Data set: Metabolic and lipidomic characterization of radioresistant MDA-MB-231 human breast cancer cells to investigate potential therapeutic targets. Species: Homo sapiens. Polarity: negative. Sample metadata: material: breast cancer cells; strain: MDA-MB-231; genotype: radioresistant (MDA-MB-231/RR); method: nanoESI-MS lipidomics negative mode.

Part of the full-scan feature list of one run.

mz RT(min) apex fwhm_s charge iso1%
509.1 0.45 4.7e3 12 - -
1041.6 0.45 4.0e3 4 - -
773.5 0.45 3.0e3 2 - -
583.6 0.45 6.4e3 7 - -
784.9 0.45 4.5e3 2 - -
606.1 0.45 4.3e3 5 - -
861.8 0.45 4.1e3 1 - -
744.7 0.45 3.5e3 7 - -
508.7 0.45 3.5e3 4 - -
589.6 0.45 3.1e3 3 - -
1059.9 0.45 3.0e3 3 - -
630.7 0.45 3.8e3 2 - -
624.1 0.45 3.5e3 12 - -
1040.0 0.45 3.3e3 10 - -
1058.3 0.45 3.0e3 4 - -
632.1 0.45 4.6e3 7 - -
861.6 0.45 4.0e3 2 - -
886.6 0.45 6.2e3 4 - -
1041.8 0.45 4.4e3 4 - -
775.6 0.45 4.0e3 3 - -
1056.0 0.45 3.5e3 3 - -
719.8 0.45 3.5e3 3 - -
1012.5 0.45 3.4e3 16 - -
598.8 0.45 3.3e3 2 - -
636.0 0.45 3.0e3 10 - -
864.4 0.45 3.0e3 2 - -
818.5 0.46 6.5e3 9 - -
539.0 0.46 6.3e3 3 - -
834.3 0.46 3.8e3 7 - -
1030.0 0.46 3.4e3 9 - -
634.5 0.46 3.2e3 22 - -
810.8 0.46 3.1e3 2 - -
613.2 0.46 6.8e3 8 - -
789.8 0.46 6.3e3 9 - -
806.9 0.46 5.5e3 1 - -
757.5 0.46 3.4e3 3 - -
1064.2 0.46 3.4e3 3 - -
607.0 0.46 6.7e3 2 - -
593.2 0.46 5.0e3 8 - -
632.8 0.46 4.9e3 8 - -
549.9 0.46 4.2e3 5 - -
559.5 0.46 4.1e3 2 - -
626.2 0.46 3.7e3 5 - -
832.1 0.46 3.6e3 3 - -
1061.2 0.46 3.2e3 11 - -
1059.5 0.46 3.2e3 6 - -
623.2 0.46 3.0e3 9 - -
650.3 0.46 2.9e3 2 - -
745.6 0.46 2.9e3 5 - -
595.0 0.46 5.9e3 1 - -
819.4 0.46 5.1e3 7 1 49
580.3 0.46 4.5e3 3 - -
1063.5 0.46 3.7e3 12 1 94
1042.5 0.46 3.3e3 6 - -
569.3 0.46 3.2e3 10 - -
508.8 0.46 2.9e3 1 - -
837.4 0.46 2.8e3 6 - -
784.5 0.47 4.4e3 16 - -
576.9 0.47 3.9e3 4 - -
1040.5 0.47 3.8e3 13 1 68
723.5 0.47 2.9e3 4 - -
557.1 0.47 5.6e3 9 - -
809.6 0.47 4.9e3 13 - -
863.8 0.47 3.5e3 2 - -
607.8 0.47 6.5e3 4 - -
805.6 0.47 5.1e3 8 - -
567.2 0.47 4.8e3 1 - -
833.8 0.47 3.8e3 2 - -
617.6 0.47 3.4e3 3 - -
888.5 0.47 3.1e3 4 - -
722.6 0.47 3.7e3 12 - -
751.5 0.47 3.0e3 2 1 70
553.1 0.47 2.9e3 6 - -
791.4 0.47 2.8e3 4 - -
835.5 0.47 4.7e3 8 - -
640.0 0.47 3.9e3 9 - -
511.5 0.47 3.4e3 2 - -
777.7 0.47 2.9e3 1 - -
762.0 0.48 3.6e3 1 - -
1039.8 0.48 3.2e3 1 - -
747.3 0.48 6.2e3 1 - -
758.4 0.48 4.7e3 12 - -
1067.4 0.48 4.2e3 1 - -
591.5 0.48 3.8e3 3 - -
776.5 0.48 3.6e3 13 - -
816.4 0.48 3.2e3 3 - -
759.5 0.48 6.2e3 5 - -
615.7 0.48 5.8e3 3 - -
578.5 0.48 5.3e3 3 - -
819.4 0.48 4.6e3 11 - -
831.9 0.48 4.2e3 8 - -
534.2 0.48 4.0e3 7 - -
833.3 0.48 3.8e3 8 - -
595.7 0.48 3.3e3 3 - -
1091.2 0.48 2.9e3 2 - -
536.2 0.48 6.7e3 2 - -
719.6 0.48 5.5e3 7 - -
810.5 0.48 4.2e3 10 - -
861.6 0.48 3.6e3 3 1 82
601.0 0.48 2.9e3 8 - -
